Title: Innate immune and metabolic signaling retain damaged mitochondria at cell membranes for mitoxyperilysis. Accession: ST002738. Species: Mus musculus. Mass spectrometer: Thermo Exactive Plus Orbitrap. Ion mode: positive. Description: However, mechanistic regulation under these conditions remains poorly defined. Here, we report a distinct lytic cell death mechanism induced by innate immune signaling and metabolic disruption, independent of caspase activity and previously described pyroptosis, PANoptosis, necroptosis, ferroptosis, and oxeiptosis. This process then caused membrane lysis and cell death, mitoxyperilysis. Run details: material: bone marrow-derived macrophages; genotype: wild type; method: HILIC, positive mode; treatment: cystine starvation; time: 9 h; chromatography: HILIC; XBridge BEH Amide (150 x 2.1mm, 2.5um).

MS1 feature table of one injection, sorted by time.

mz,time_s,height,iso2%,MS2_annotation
176.0404,1024,1.8e8,-,
136.0480,1024,1.6e8,-,
154.0585,1024,1.6e8,-,
340.0457,1024,8.4e7,1,
586.0547,1024,5.0e7,3,
504.0522,1024,4.3e7,2,
258.0430,1024,3.7e7,-,
132.0766,1024,3.6e7,-,
422.0488,1024,3.5e7,-,
668.0573,1024,2.4e7,4,
750.0585,1024,1.9e7,4,
411.0940,1024,1.7e7,-,
329.0910,1024,1.6e7,-,
832.0626,1024,1.2e7,6,
575.0999,1024,1.1e7,-,
657.1025,1024,1.1e7,-,
307.1092,1024,8.2e6,-,
493.0974,1024,7.6e6,-,
739.1052,1024,4.5e6,-,
646.1476,1024,4.1e6,-,
482.1426,1024,4.0e6,-,
158.0299,1024,3.6e6,-,
285.1274,1024,3.5e6,-,
821.1078,1024,3.3e6,-,
837.5380,1024,3.2e6,-,
184.0943,1031,2.4e7,-,
162.1123,1031,3.5e6,-,
884.0177,1033,7.6e6,-,
843.5173,1033,4.1e6,-,
884.5194,1033,3.6e6,-,
492.0409,1040,6.7e6,4,
656.0460,1040,4.6e6,-,
164.0292,1042,2.1e7,-,
328.0345,1042,2.1e7,2,
574.0434,1042,8.4e6,3,C17H13FN7O15+
410.0375,1042,4.9e6,-,
738.0486,1042,3.7e6,5,
406.1308,1044,7.0e7,2,Gal.beta.1-4GlcNAc; C14H25NO11 [M+Na]+
298.0240,1046,1.5e7,-,
134.0187,1046,1.0e7,-,
544.0336,1046,7.9e6,-,
462.0301,1046,6.5e6,-,
626.0351,1046,4.2e6,-,
380.0269,1046,3.7e6,-,
284.0084,1051,3.2e7,1,
120.0030,1051,1.6e7,-,
530.0178,1051,1.4e7,2,
448.0144,1051,1.0e7,2,
612.0192,1051,7.4e6,5,
694.0218,1051,6.2e6,5,
776.0242,1051,4.3e6,7,
366.0112,1053,5.2e6,-,
374.0357,1058,6.2e6,-,
352.0538,1058,5.2e6,-,
620.0436,1058,3.4e6,-,
214.0058,1060,5.3e6,-,
296.0083,1060,5.3e6,-,
192.0240,1060,4.7e6,-,
456.0389,1060,3.7e6,-,
542.0180,1060,3.4e6,-,
460.0144,1060,3.3e6,-,
104.1068,1067,4.0e8,-,C5H14NO+
280.0911,1067,2.0e8,1,C8H20NO6P [M+Na]+
362.0940,1067,5.1e7,2,
105.1102,1067,2.2e7,-,
537.1942,1067,1.8e7,-,C16H40N2NaO12P2+
444.0971,1067,1.2e7,-,
526.1005,1067,1.1e7,-,
608.1031,1067,7.8e6,-,
302.0730,1067,7.4e6,-,
258.1094,1067,6.9e6,-,
690.1044,1067,5.1e6,-,
198.9740,1067,4.0e6,-,
619.1957,1067,3.3e6,-,
191.0400,1071,8.1e6,-,
355.0453,1071,5.2e6,-,
164.9298,1073,3.4e7,-,
350.9170,1073,1.1e7,-,
268.9145,1073,1.0e7,-,
246.9324,1073,9.9e6,-,
142.9479,1073,7.8e6,-,
328.9351,1073,7.2e6,-,
596.9684,1073,6.7e6,-,
678.9276,1073,6.7e6,-,
596.9263,1073,6.3e6,-,
637.9683,1073,6.0e6,-,
514.9656,1073,5.0e6,-,
492.9414,1073,5.0e6,-,
678.9701,1073,4.8e6,-,
514.9237,1073,4.0e6,-,
719.9709,1073,3.9e6,-,
432.9202,1073,3.8e6,-,
760.9732,1073,3.5e6,-,
574.9440,1073,3.5e6,-,
186.9117,1075,6.8e6,-,
555.9659,1075,6.4e6,-,
760.9301,1075,4.6e6,6,
150.0136,1080,2.3e7,-,
314.0189,1080,2.3e7,1,
560.0276,1080,8.1e6,-,
478.0251,1080,7.3e6,3,
642.0301,1080,4.6e6,-,
396.0218,1080,4.5e6,-,
724.0327,1080,3.5e6,-,
260.0264,1084,5.4e6,-,
424.0320,1084,4.6e6,-,
238.0445,1084,4.3e6,-,
342.0290,1084,3.1e6,-,
177.0245,1089,3.8e6,-,
626.9728,1098,4.3e6,-,
164.9204,1100,2.0e7,-,
328.9257,1100,7.7e6,-,
246.9230,1100,7.7e6,-,
410.9288,1100,5.5e6,-,
585.9721,1100,5.2e6,-,
492.9322,1100,4.8e6,-,
667.9748,1100,3.6e6,-,
708.9753,1100,3.6e6,-,
656.9366,1100,3.5e6,-,
574.9346,1100,3.3e6,-,
203.0524,1105,4.8e6,-,
225.0341,1105,3.4e6,-,
599.0143,1120,3.6e6,-,
434.0069,1123,2.2e7,-,
352.0037,1129,1.1e7,-,
268.9976,1136,5.9e8,1,
104.9922,1136,2.1e8,1,
186.9951,1136,2.0e8,-,
351.0004,1136,1.3e8,-,
187.9984,1143,8.5e6,-,
254.9822,1150,3.1e6,-,
568.1834,1157,7.2e6,4,
453.9804,1166,3.3e6,-,
207.9719,1168,1.7e7,1,
289.9744,1168,7.7e6,-,
371.9772,1168,4.9e6,-,
278.9530,1168,4.4e6,-,
185.9901,1170,1.1e7,-,
164.0081,1173,6.0e6,-,
679.1019,1175,4.0e6,-,
635.1390,1177,7.0e6,-,
613.1568,1177,6.7e6,9,
657.1211,1177,4.9e6,-,
307.0822,1177,4.5e6,-,
262.1503,1179,4.6e6,-,
276.1658,1186,4.0e6,-,C10H22N5O4+
771.2606,1189,5.9e6,8,
234.1443,1193,6.6e6,-,
228.0367,1200,1.0e7,1,
310.0393,1200,5.6e6,-,
155.9740,1200,3.5e6,-,
275.1706,1205,5.9e6,-,
770.2764,1215,6.5e6,9,C28H49N3NaO20+
460.2503,1219,3.4e6,-,C18H34N7O7+
206.0549,1222,2.2e7,-,
262.1501,1222,1.4e7,1,
232.1398,1222,4.4e6,-,
218.1494,1224,1.3e7,-,C9H20N3O3+
142.0262,1224,3.6e6,-,
131.1177,1226,7.4e6,-,C6H15N2O+
276.1545,1226,3.3e6,-,C11H21N3O5 [M+H]+
184.0731,1231,7.0e7,1,C5H15NO4P+
730.2348,1231,4.1e6,7,C26H45NNaO21+
260.1709,1231,4.0e6,-,
246.1554,1236,3.6e7,-,C9H20N5O3+
289.1610,1236,6.1e6,-,
275.1706,1243,7.7e6,-,
234.1443,1245,6.1e6,-,
204.1340,1248,7.5e6,-,
218.1495,1252,4.8e7,1,C9H20N3O3+
240.1313,1252,6.3e6,-,C9H19N3NaO3+
261.1549,1260,6.6e6,-,C10H21N4O4+
454.2020,1260,3.3e6,-,C17H32N3O11+
156.0766,1279,7.3e6,-,histidine; C6H9N3O2 [M+H]+
232.1397,1291,8.9e6,-,C8H18N5O3+
204.1339,1298,2.6e7,1,
203.2227,1308,3.4e6,-,
203.1499,1320,8.7e6,3,
399.1432,1320,6.0e6,4,S-adenosyl-L-methionine; C15H22N6O5S [M+H]+
244.1648,1320,3.8e6,-,
260.1960,1325,8.9e6,-,C12H26N3O3+
246.1805,1330,6.8e6,-,C11H24N3O3+
155.9740,1335,1.5e7,11,
173.9846,1335,3.7e6,-,
197.0005,1335,3.7e6,34,
161.1282,1339,1.2e7,-,
144.1017,1339,7.2e6,-,C7H14NO2+
189.1594,1342,6.7e6,1,C9H21N2O2+
157.1697,1342,4.1e6,-,
147.1125,1346,4.3e7,-,
130.0861,1346,3.0e7,-,C6H12NO2+
169.0945,1346,4.5e6,-,
175.1186,1349,1.9e8,-,Arginine; C6H14N4O2 [M+H]+
84.0806,1349,4.5e6,-,
127.0976,1349,4.0e6,-,C5H11N4+
130.0972,1351,8.4e6,-,
197.1006,1351,4.0e6,-,
325.1593,1368,2.6e7,1,
347.1412,1368,3.6e6,-,C12H24N2NaO8+
487.2122,1373,4.1e6,3,C18H35N2O13+
89.0596,1506,1.2e7,-,
343.6453,1566,4.0e6,-,
343.1436,1574,1.4e7,-,
184.0453,1692,4.7e6,-,
142.0348,1694,1.7e7,15,
124.0243,1694,1.2e7,17,
160.0454,1694,6.0e6,-,
74.0963,1783,1.2e7,-,
60.0446,1822,2.4e7,-,
98.9752,1824,6.5e6,-,
142.0348,1831,5.8e6,-,
98.9752,1848,7.1e6,-,
158.0124,1860,7.3e6,-,
140.0018,1860,4.9e6,-,
314.3044,2279,4.5e6,-,
271.2624,2502,6.9e6,-,C17H35O2+
60.0446,2505,3.7e7,-,
297.2779,2505,4.9e6,-,
85.0760,2517,3.5e6,-,C4H9N2+
139.1229,2607,4.4e6,-,
